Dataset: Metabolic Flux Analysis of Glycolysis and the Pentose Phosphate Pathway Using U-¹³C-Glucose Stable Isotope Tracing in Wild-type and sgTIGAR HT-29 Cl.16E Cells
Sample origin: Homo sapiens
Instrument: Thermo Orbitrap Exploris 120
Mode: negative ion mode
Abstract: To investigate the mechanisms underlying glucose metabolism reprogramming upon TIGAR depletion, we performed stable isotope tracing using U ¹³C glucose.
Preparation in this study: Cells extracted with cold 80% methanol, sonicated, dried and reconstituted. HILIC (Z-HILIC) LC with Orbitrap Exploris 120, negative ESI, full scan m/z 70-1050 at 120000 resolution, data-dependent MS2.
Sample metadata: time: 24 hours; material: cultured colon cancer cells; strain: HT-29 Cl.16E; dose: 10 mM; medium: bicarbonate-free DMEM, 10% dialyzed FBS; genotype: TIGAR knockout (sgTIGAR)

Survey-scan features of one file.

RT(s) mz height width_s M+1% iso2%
271 159.002 1.1e6 1 - -
271 173.045 9.6e5 1 - -
271 320.034 8.5e5 4 14 -
271 402.037 7.7e5 4 13 -
271 322.041 4.0e5 4 - -
271 404.044 3.1e5 5 - -
271 663.057 2.9e5 2 - -
271 583.061 2.4e5 3 - -
271 154.947 1.8e6 1 - -
271 221.031 1.3e6 3 8 -
271 139.043 9.9e5 1 - -
271 92.034 9.6e5 6 - -
271 175.052 3.3e5 1 - -
271 165.040 2.8e5 1 - -
272 286.049 1.3e6 5 - -
272 178.984 8.6e5 3 - -
272 164.039 7.5e5 2 - -
272 501.058 3.2e5 4 - -
272 261.053 2.9e5 2 - -
272 678.068 2.2e5 3 - -
272 342.111 2.1e5 3 - -
272 472.207 2.0e5 4 - -
272 198.061 2.0e5 4 - -
272 196.994 2.0e6 3 - -
272 159.002 2.0e6 2 - -
272 217.072 8.3e5 3 - -
272 77.015 6.5e5 2 - -
272 295.102 6.0e5 4 - -
272 175.052 5.8e5 2 - -
272 185.076 5.1e5 4 - -
272 417.048 5.0e5 3 - -
272 238.031 4.9e5 4 - -
272 298.130 3.2e5 7 - -
272 256.961 2.4e5 4 - -
272 200.068 1.9e6 3 - -
272 158.035 1.8e6 4 - -
272 183.061 1.4e6 2 - -
272 161.009 6.9e5 2 - -
272 136.052 6.1e5 4 - -
272 89.024 6.0e5 6 - -
272 335.045 5.4e5 3 - -
272 203.075 5.2e5 3 - -
272 253.083 5.0e5 2 - -
272 134.036 4.4e5 2 - -
272 298.085 4.2e5 2 - -
272 419.055 4.2e5 3 - -
272 337.052 4.1e5 3 - -
272 124.007 3.2e5 3 - -
272 581.054 3.1e5 3 - -
272 177.040 2.9e5 3 - -
272 255.049 2.8e5 2 - -
272 253.042 2.7e5 3 - -
272 516.069 2.6e5 2 - -
272 514.062 2.6e5 2 - -
272 432.059 2.5e5 2 - -
272 434.065 2.5e5 2 - -
272 596.065 2.4e5 2 - -
272 156.944 2.3e5 3 - -
272 680.075 2.2e5 3 - -
272 280.029 2.2e5 4 - -
273 172.958 1.8e6 3 - -
273 137.036 1.3e6 4 6 -
273 203.087 6.2e5 4 - -
273 119.054 4.3e5 3 - -
273 72.009 3.7e5 4 - -
273 155.046 3.5e5 4 - -
273 232.925 3.5e5 3 - -
273 499.051 3.2e5 4 22 -
273 240.043 2.5e5 6 - -
273 353.149 2.3e5 3 - -
273 173.958 2.2e5 2 - -
273 240.038 2.1e5 5 - -
273 108.057 2.1e5 4 - -
273 112.986 2.0e5 17 - -
273 250.060 7.6e5 2 - -
273 110.072 4.4e5 3 - -
273 253.068 2.7e5 2 - -
273 598.072 2.5e5 2 - -
273 352.062 2.0e5 2 - -
273 248.053 1.2e6 2 7 -
273 183.061 1.2e6 1 - -
273 92.034 1.2e6 4 - -
273 93.046 6.9e5 5 9 -
273 83.025 4.0e5 6 - -
273 75.009 2.7e5 3 - -
273 116.929 7.5e5 4 - -
273 416.145 5.5e5 4 - -
273 185.054 3.3e5 2 - -
273 209.155 2.8e5 7 - -
273 105.038 2.7e5 5 - -
274 155.066 1.9e6 3 3 -
274 216.018 7.0e5 2 - -
274 77.015 4.8e5 2 - -
274 242.076 9.8e5 2 9 -
274 170.043 7.8e5 2 - -
274 128.035 7.8e5 2 9 -
274 244.083 3.7e5 2 - -
274 341.114 2.4e5 3 - -
274 146.065 9.0e5 3 15 -
274 278.118 3.3e5 3 - -
275 109.041 5.9e5 4 - -
275 150.079 1.3e6 3 - -
275 128.035 9.8e5 2 7 -
275 286.102 7.8e5 3 - -
275 235.056 5.6e5 3 - -
275 132.068 2.3e5 3 - -
275 499.218 2.1e5 3 - -
275 313.113 1.4e6 2 13 7
275 91.050 1.2e6 3 - -
275 322.113 9.0e5 2 13 -
275 149.075 7.9e5 3 - -
275 167.044 5.4e5 3 8 -
275 234.053 4.0e5 3 - -
275 148.072 3.3e5 3 - -
275 318.130 2.1e5 2 - -
276 227.065 1.7e6 3 7 3
276 413.053 4.0e5 3 11 -
276 309.068 2.2e5 2 - -
276 495.056 2.2e5 3 - -
276 473.074 2.2e5 3 - -
276 331.050 2.1e5 3 - -
276 391.071 2.4e5 3 - -
276 249.047 2.4e5 3 - -
276 555.077 2.1e5 3 26 -
276 201.026 1.1e6 3 - -
276 158.939 2.2e5 9 - -
277 114.057 2.5e5 1 - -
277 305.023 2.0e6 7 - -
277 154.947 5.4e5 2 - -
278 223.020 1.4e6 9 - -
278 116.929 9.5e5 2 - -
278 509.022 2.5e5 5 13 -
278 656.997 4.8e5 5 19 8
278 739.000 3.2e5 4 21 -
278 821.003 2.0e5 4 17 -
278 387.026 1.5e6 6 - -
278 469.029 7.8e5 5 - -
278 574.994 5.0e5 4 14 -
278 633.035 4.1e5 5 19 -
278 427.019 2.0e5 5 23 -
278 306.026 2.0e5 7 - -
279 551.032 5.8e5 5 20 -
279 116.972 3.1e5 6 - -
279 345.015 2.8e5 5 14 -
279 672.971 2.3e5 4 16 -
279 143.991 6.3e5 5 - -
279 194.906 4.8e5 5 - -
279 223.028 4.2e5 12 - -
279 410.987 4.2e5 5 - -
279 492.990 2.9e5 5 - -
279 158.939 2.1e5 5 - -
279 116.929 1.0e6 2 - -
279 160.936 2.8e5 4 - -
280 154.947 6.3e5 3 - -
280 168.989 4.1e5 19 - -
280 172.958 4.4e5 3 - -
280 137.036 8.6e5 1 - -
280 176.044 6.0e5 2 - -
280 183.061 5.8e5 1 - -
280 563.011 3.2e5 2 15 -
280 481.008 4.3e5 3 13 -
280 399.005 3.0e5 4 - -
280 155.046 2.8e5 5 - -
280 203.075 2.1e5 4 - -
281 155.066 1.6e6 4 6 -
281 331.114 8.1e5 3 12 -
281 116.072 3.2e5 13 - -
281 322.113 2.5e5 2 18 -
281 195.051 1.8e6 2 6 -
281 145.062 1.6e6 2 - -
281 139.043 8.2e5 1 - -
281 152.996 7.6e5 2 - -
281 200.068 7.5e5 3 - -
281 176.044 7.4e5 2 8 -
281 93.046 6.9e5 4 - -
281 168.043 4.5e5 1 - -
281 136.052 4.2e5 3 - -
281 562.126 3.8e5 3 24 -
281 110.072 3.6e5 4 - -
281 155.059 3.3e5 3 - -
281 134.036 3.0e5 3 - -
281 265.033 2.6e5 3 - -
281 175.072 2.5e5 2 - -
281 108.057 2.4e5 2 - -
281 109.041 2.2e5 4 - -
281 324.083 2.2e5 1 - -
281 169.054 2.1e5 3 - -
281 152.047 2.0e5 4 - -
281 295.102 7.6e5 2 - -
281 480.123 5.6e5 4 19 -
281 89.024 5.4e5 7 - -
281 165.040 4.9e5 4 - -
281 259.091 3.5e5 2 - -
281 257.043 3.3e5 3 - -
281 156.006 3.1e5 2 - -
281 253.009 3.0e5 4 - -
281 375.154 3.0e5 2 - -
281 174.016 2.9e5 4 - -
281 90.019 2.7e5 5 - -
281 236.065 2.4e5 8 - -
